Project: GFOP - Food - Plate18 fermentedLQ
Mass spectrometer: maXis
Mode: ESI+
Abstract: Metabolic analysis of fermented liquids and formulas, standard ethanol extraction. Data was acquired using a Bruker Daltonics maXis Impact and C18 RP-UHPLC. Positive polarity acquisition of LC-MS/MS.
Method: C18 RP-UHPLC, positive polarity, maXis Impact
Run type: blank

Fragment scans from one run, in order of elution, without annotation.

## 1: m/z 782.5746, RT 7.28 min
146.983:68 184.073:999 185.077:59 599.505:109 600.509:37 723.495:79 724.492:44 782.564:137

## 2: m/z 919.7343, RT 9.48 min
319.224:62 601.515:52 603.534:32 637.485:53 639.494:62 782.565:125 783.570:61 808.585:39 917.720:137 919.736:999

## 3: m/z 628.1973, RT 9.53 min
223.063:539 224.066:134 225.043:237 285.010:373 299.061:625 355.069:999 356.069:287 357.068:196 359.031:304 371.098:183

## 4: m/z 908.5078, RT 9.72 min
102.092:45 146.978:33 285.998:38 303.983:33 305.929:37 305.981:999 306.982:175 603.537:40 604.537:36 908.508:478

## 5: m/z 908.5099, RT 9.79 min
104.109:31 284.000:47 303.984:62 305.980:999 306.980:174 307.981:70 905.772:46 906.502:42 908.511:493

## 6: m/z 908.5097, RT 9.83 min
184.073:34 303.984:46 305.980:999 306.983:121 307.975:38 601.518:38 906.513:35 906.759:35 908.510:413

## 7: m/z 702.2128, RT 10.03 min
223.064:485 285.010:322 299.062:640 355.070:999 356.072:301 359.028:453 371.100:260 429.088:248 577.523:244 603.538:345

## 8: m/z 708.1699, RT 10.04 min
225.061:46 300.059:84 301.056:71 302.058:44 355.069:83 356.074:66 357.068:119 358.066:86 578.534:44 708.168:999

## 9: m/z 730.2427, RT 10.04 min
135.118:101 184.075:166 265.252:149 339.289:121 601.517:135 603.536:999 604.539:518 605.540:109 727.472:235 727.972:151

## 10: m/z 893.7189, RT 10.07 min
279.233:57 577.519:43 599.500:67 601.518:38 613.483:60 615.500:87 637.478:59 808.590:36 891.705:95 893.717:999

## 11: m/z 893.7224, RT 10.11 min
207.998:41 319.222:73 577.518:46 613.470:65 615.493:96 616.501:40 637.485:42 854.737:38 891.709:68 893.719:999

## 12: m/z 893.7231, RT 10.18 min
577.518:44 599.501:49 601.520:32 611.459:28 613.476:47 615.500:66 637.481:42 725.508:28 891.712:136 893.719:999

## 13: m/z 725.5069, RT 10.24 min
148.997:349 265.253:159 577.522:159 599.504:187 601.516:189 603.533:999 604.540:359 625.515:278 723.489:173 725.510:433

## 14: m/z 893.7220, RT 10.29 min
279.231:61 319.225:43 577.515:33 599.506:40 613.479:48 615.498:43 616.498:33 853.734:33 891.708:73 893.724:999

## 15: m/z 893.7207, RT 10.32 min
279.232:36 319.226:42 577.516:34 599.500:54 601.517:45 611.459:38 613.479:59 615.495:50 891.706:77 893.719:999

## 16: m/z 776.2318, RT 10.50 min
223.063:360 281.052:172 285.010:311 299.062:550 355.071:999 356.071:317 357.067:211 359.028:451 371.101:258 429.088:218

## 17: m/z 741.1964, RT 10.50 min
149.046:440 167.056:366 225.043:365 239.095:376 299.061:999 300.061:252 301.062:236 355.070:291 359.029:686 415.039:362

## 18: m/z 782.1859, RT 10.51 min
184.074:999 185.076:33 782.189:68

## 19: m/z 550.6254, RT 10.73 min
548.044:39 550.629:999

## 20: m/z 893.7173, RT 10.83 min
599.503:54 601.516:29 611.466:36 613.483:68 614.493:38 615.497:50 616.502:34 624.499:30 891.712:146 893.720:999

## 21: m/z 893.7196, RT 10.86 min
571.478:26 599.504:55 600.508:27 601.519:29 611.465:58 613.482:69 615.496:65 725.510:32 891.713:132 893.722:999

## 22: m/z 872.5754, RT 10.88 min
87.045:48 533.317:34 591.369:58 613.480:43 649.418:39 707.461:42 765.490:42 868.712:35 869.717:52 872.576:999

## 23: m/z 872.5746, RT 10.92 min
87.043:42 179.141:53 277.220:41 475.288:45 589.483:65 808.584:39 868.701:51 869.728:51 870.585:39 872.577:999

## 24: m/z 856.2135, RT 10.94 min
223.063:123 299.062:147 300.065:128 355.072:291 356.072:263 357.067:409 358.070:153 373.102:158 853.730:475 856.207:999

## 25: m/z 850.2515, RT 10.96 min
223.064:202 281.051:139 285.007:233 299.063:415 355.070:999 356.070:349 357.070:239 359.028:267 371.104:289 429.089:225

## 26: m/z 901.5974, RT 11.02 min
203.131:33 475.288:42 533.330:32 617.512:29 707.451:30 765.498:28 897.753:30 899.613:31 899.729:43 901.596:999

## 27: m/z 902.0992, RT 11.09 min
878.600:49 900.275:42 902.100:999

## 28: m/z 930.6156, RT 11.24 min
87.045:20 533.330:27 591.374:22 649.408:40 707.467:31 823.541:24 881.595:23 928.147:25 928.659:36 930.615:999

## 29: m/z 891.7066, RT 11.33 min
291.189:74 317.209:70 319.219:47 599.501:40 611.466:62 613.483:35 721.483:35 888.725:43 889.740:52 891.708:999

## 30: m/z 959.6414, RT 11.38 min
99.081:32 475.289:45 533.334:30 940.636:35 957.158:31 959.633:999

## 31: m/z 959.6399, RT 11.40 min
157.122:55 417.249:27 533.333:34 649.420:31 707.445:37 823.553:33 939.629:30 957.159:32 957.662:31 959.638:999

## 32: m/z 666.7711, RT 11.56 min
475.284:67 533.329:52 651.437:50 651.760:115 663.751:49 666.773:999

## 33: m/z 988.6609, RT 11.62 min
417.244:26 475.287:26 649.415:45 707.455:33 765.500:34 823.532:35 986.678:45 988.660:999

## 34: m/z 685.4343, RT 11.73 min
683.441:17 685.437:999

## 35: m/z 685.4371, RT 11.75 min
685.269:6 685.436:999

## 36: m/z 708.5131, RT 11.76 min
439.207:134 495.268:728 496.271:268 551.330:847 552.334:414 607.393:999 608.395:398 663.456:904 664.457:421 665.468:108

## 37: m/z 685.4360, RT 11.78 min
685.436:999

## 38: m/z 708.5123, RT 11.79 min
439.204:116 495.268:946 496.270:317 551.329:982 552.332:377 607.391:999 608.393:489 609.396:113 663.453:804 664.457:392

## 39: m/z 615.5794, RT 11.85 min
615.582:999

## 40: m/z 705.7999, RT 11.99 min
551.328:86 607.395:63 608.389:57 663.444:74 664.471:54 690.797:62 705.799:999

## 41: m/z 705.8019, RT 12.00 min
495.269:95 607.388:77 690.477:47 690.806:59 705.800:999

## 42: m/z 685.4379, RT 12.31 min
683.423:104 685.439:999

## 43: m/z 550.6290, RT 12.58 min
550.630:999

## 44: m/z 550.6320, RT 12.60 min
550.538:41 550.629:999

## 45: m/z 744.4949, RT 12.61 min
463.222:57 626.416:46 728.823:46 744.496:999

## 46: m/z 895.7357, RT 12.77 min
321.238:51 575.504:27 615.500:21 616.491:21 640.492:18 641.506:20 892.613:18 893.708:64 895.737:999

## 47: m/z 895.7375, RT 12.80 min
321.236:52 597.484:26 601.517:21 613.479:20 639.499:29 640.510:22 641.520:20 893.626:20 893.712:43 895.734:999

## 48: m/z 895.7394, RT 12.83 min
321.238:43 322.243:15 575.500:20 597.490:21 613.472:17 616.517:15 639.497:18 641.498:15 893.721:56 895.737:999

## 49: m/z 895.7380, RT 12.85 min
321.240:92 575.506:39 597.492:28 613.477:32 614.485:26 615.491:36 639.494:27 641.518:23 893.719:68 895.735:999

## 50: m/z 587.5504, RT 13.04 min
585.432:26 587.550:999

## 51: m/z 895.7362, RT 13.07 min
321.242:80 575.509:21 597.481:32 600.506:17 601.519:35 615.500:34 639.495:54 640.499:18 893.730:104 895.735:999

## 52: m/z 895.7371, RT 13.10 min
321.240:67 597.476:23 599.504:33 601.522:47 602.507:16 615.505:22 639.493:34 640.494:22 893.725:102 895.737:999
